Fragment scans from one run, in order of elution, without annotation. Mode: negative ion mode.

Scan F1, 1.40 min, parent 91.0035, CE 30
Mass	Intensity
44.998	1.000

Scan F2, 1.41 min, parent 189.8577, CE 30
Mass	Intensity
61.988	0.082
102.949	0.102
143.865	1.000
161.876	0.085
189.858	0.132

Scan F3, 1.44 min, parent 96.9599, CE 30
Mass	Intensity
78.959	0.009
96.960	1.000

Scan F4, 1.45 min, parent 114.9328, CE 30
Mass	Intensity
41.998	0.025
59.014	0.046
71.050	0.051
90.106	0.014
114.933	1.000

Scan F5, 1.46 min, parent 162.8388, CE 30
Mass	Intensity
59.014	0.007
73.029	0.006
91.055	0.008
119.050	0.007
162.839	1.000

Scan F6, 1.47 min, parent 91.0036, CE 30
Mass	Intensity
44.998	1.000

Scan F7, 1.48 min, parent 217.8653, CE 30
Mass	Intensity
80.965	0.040
114.928	0.060
127.870	1.000
129.868	0.045
151.123	0.044

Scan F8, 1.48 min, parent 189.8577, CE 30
Mass	Intensity
61.988	0.083
102.949	0.115
143.865	1.000
146.938	0.048
161.875	0.098
189.857	0.140

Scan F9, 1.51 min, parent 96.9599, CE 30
Mass	Intensity
78.959	0.008
96.960	1.000

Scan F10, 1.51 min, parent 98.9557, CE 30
Mass	Intensity
55.019	0.091
71.014	0.019
72.993	0.023
98.956	1.000

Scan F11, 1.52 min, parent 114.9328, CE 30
Mass	Intensity
41.999	0.013
59.014	0.026
71.013	0.014
71.050	0.045
114.933	1.000

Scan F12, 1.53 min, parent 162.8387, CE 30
Mass	Intensity
59.014	0.009
91.056	0.010
162.839	1.000

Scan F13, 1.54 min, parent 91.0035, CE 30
Mass	Intensity
44.998	1.000

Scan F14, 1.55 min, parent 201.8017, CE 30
Mass	Intensity
69.905	0.074
74.095	0.087
98.964	0.086
127.870	0.126
164.836	0.813
166.833	0.231
201.802	1.000

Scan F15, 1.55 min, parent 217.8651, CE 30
Mass	Intensity
127.870	1.000
129.867	0.055

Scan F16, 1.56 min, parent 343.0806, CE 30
Mass	Intensity
96.960	1.000
152.895	0.161
196.886	0.181
254.035	0.176
297.038	0.143
332.668	0.083

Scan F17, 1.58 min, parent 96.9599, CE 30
Mass	Intensity
78.959	0.010
96.960	1.000

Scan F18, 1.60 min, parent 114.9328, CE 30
Mass	Intensity
41.999	0.022
59.014	0.051
60.921	0.015
71.050	0.042
114.933	1.000

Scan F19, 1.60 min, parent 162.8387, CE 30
Mass	Intensity
59.014	0.009
91.019	0.007
91.055	0.010
119.050	0.010
134.025	0.008
162.839	1.000

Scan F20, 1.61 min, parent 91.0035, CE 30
Mass	Intensity
44.998	1.000

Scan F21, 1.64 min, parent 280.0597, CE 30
Mass	Intensity
69.060	0.488
80.966	0.465
129.039	0.615
160.040	0.651
162.019	0.677
164.058	1.000
200.002	0.556
222.041	0.671

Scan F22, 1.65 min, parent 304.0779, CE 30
Mass	Intensity
61.988	1.000

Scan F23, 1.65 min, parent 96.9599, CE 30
Mass	Intensity
78.959	0.013
96.960	1.000

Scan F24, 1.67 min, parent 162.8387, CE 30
Mass	Intensity
59.014	0.010
91.019	0.016
91.055	0.011
119.050	0.009
134.025	0.017
162.839	1.000

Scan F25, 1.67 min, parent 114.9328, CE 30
Mass	Intensity
54.992	0.019
59.014	0.037
63.936	0.018
71.014	0.027
71.050	0.061
114.933	1.000

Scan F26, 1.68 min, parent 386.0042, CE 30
Mass	Intensity
125.036	1.000
162.839	0.256
164.836	0.427
172.954	0.144
196.965	0.122
197.973	0.233
215.971	0.162
224.962	0.206
225.962	0.123
242.972	0.281
296.010	0.235
297.018	0.425
314.024	0.154
341.005	0.575
341.938	0.195

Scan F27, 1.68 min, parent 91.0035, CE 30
Mass	Intensity
44.998	1.000

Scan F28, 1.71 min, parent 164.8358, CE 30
Mass	Intensity
56.016	0.016
79.957	0.021
93.035	0.017
96.960	0.034
119.050	0.015
147.045	0.054
164.836	1.000

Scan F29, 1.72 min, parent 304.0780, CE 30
Mass	Intensity
61.988	1.000
160.843	0.053

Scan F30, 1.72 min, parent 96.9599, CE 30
Mass	Intensity
78.959	0.014
96.960	1.000

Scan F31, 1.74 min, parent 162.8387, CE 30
Mass	Intensity
47.932	0.005
59.014	0.012
91.019	0.006
91.055	0.011
119.050	0.006
134.025	0.006
162.839	1.000

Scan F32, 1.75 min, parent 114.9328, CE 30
Mass	Intensity
41.998	0.018
59.014	0.056
71.014	0.029
71.050	0.100
114.933	1.000

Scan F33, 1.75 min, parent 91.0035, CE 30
Mass	Intensity
44.998	1.000

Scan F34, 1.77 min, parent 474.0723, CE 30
Mass	Intensity
145.931	0.122
185.122	0.048
218.999	0.316
221.014	0.329
237.008	0.054
265.004	1.000
338.069	0.059

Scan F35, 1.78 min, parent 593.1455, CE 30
Mass	Intensity
218.999	0.161
221.014	0.233
237.009	0.083
265.004	0.726
323.062	0.070
338.071	0.090
367.051	0.093
382.061	0.086
384.077	1.000

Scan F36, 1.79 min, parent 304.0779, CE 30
Mass	Intensity
61.988	1.000

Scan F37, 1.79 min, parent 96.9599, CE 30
Mass	Intensity
78.959	0.017
96.960	1.000

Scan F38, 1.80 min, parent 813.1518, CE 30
Mass	Intensity
164.072	0.054
220.006	0.148
263.996	0.169
282.007	0.136
291.007	0.307
309.017	0.223
383.069	0.414
385.084	0.050
401.080	1.000
402.083	0.051
429.073	0.144
548.151	0.080

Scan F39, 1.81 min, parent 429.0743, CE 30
Mass	Intensity
164.071	0.131
165.075	0.076
171.934	0.064
198.945	0.062
217.991	0.081
218.994	0.059
220.006	0.730
221.009	0.526
238.017	0.075
239.020	0.049
246.006	0.040
250.013	0.048
263.993	0.096
264.999	0.119
282.007	0.164
283.010	0.177
291.007	0.359
292.010	0.489
293.017	0.060
309.017	0.715
310.020	0.822
383.068	0.049
384.072	0.241
385.056	0.042
401.080	0.206
402.082	1.000

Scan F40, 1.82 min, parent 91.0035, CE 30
Mass	Intensity
44.998	1.000

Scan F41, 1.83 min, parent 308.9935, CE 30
Mass	Intensity
101.941	0.272
145.931	0.310
171.934	0.128
219.015	0.041
220.006	1.000
238.017	0.096
263.996	0.393
282.007	0.292

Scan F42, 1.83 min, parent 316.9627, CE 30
Mass	Intensity
61.988	0.257
107.907	1.000
123.902	0.066
141.951	0.049
153.900	0.084
271.007	0.090
289.019	0.085
316.962	0.093

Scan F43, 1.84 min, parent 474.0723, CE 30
Mass	Intensity
60.057	0.044
145.931	0.111
218.998	0.318
221.014	0.371
237.009	0.046
265.004	1.000
289.153	0.043
421.890	0.048

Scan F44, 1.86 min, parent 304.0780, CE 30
Mass	Intensity
61.988	1.000

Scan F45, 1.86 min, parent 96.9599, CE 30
Mass	Intensity
78.959	0.019
96.960	1.000

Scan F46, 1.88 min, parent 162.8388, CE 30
Mass	Intensity
59.014	0.010
70.015	0.005
73.030	0.008
91.055	0.015
119.050	0.005
127.993	0.005
134.025	0.005
147.045	0.015
162.839	1.000

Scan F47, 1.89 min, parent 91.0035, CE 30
Mass	Intensity
44.998	1.000

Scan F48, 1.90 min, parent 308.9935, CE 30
Mass	Intensity
101.941	0.413
128.035	0.074
145.931	0.410
171.934	0.122
180.067	0.045
218.867	0.059
220.006	1.000
238.017	0.127
263.996	0.424
282.006	0.260

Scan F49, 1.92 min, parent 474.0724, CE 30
Mass	Intensity
109.086	0.110
145.931	0.115
218.998	0.326
221.014	0.431
265.004	1.000

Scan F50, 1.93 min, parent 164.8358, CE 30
Mass	Intensity
72.009	0.168
147.045	0.636
148.048	0.074
164.836	1.000

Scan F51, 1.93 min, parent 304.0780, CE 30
Mass	Intensity
61.988	1.000
70.010	0.096
160.841	0.094
190.247	0.094

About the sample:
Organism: Mus musculus
Mass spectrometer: Thermo Orbitrap Exploris 120
Sample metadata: treatment: sodium fluoride (gavage); strain: C57BL/6J; dose: 12 mg/kg; time: 8 weeks; extract: 80% methanol-water; material: ileal contents
Data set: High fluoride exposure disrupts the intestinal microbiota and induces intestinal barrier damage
